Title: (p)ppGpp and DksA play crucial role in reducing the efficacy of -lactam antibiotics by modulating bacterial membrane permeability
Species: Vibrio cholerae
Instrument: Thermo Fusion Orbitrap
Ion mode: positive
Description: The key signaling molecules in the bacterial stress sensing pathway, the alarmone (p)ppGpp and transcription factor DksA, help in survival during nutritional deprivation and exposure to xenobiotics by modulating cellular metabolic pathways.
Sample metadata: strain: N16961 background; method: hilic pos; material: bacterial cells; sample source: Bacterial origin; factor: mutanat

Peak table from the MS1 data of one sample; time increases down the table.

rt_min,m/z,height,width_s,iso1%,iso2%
7.86,372.319,6.6e3,106,-,-
7.86,526.637,6.0e3,21,-,-
7.86,452.705,6.0e3,41,-,-
7.86,200.184,5.3e3,23,-,-
7.86,290.813,5.3e3,23,-,-
7.89,83.061,1.2e4,113,-,-
7.89,112.051,8.8e3,149,-,-
7.89,376.260,8.4e3,119,-,-
7.89,155.143,5.2e3,37,-,-
7.92,415.212,3.5e4,204,30,-
7.92,216.868,1.9e4,145,-,-
7.92,242.284,8.6e3,213,-,-
7.92,288.774,6.6e3,43,-,-
7.92,356.830,5.6e3,21,-,-
7.95,196.878,3.9e4,101,-,-
7.95,274.827,2.3e4,51,-,-
7.95,292.793,2.0e4,67,-,-
7.95,254.836,1.3e4,50,-,-
7.95,312.795,7.7e3,28,-,-
7.95,282.279,7.2e3,121,-,-
7.95,330.766,6.8e3,62,-,-
7.95,468.679,5.9e3,44,-,-
7.95,618.686,5.5e3,9,-,-
7.98,212.844,5.9e3,39,-,-
7.98,140.115,5.3e3,28,-,-
8.01,173.985,4.6e4,9,-,-
8.01,584.933,3.5e4,9,41,-
8.01,199.001,3.5e4,12,-,-
8.01,626.944,2.3e4,20,-,-
8.01,566.923,1.7e4,12,-,-
8.01,215.011,1.4e4,11,-,-
8.01,172.956,1.3e4,20,-,-
8.01,153.979,1.1e4,18,-,-
8.01,195.005,1.1e4,18,-,-
8.01,310.902,9.8e3,21,-,-
8.01,200.997,9.6e3,30,-,-
8.04,298.814,1.8e4,271,-,-
8.04,390.769,7.9e3,50,-,-
8.04,195.123,7.4e3,14,-,-
8.07,171.149,6.0e4,121,-,-
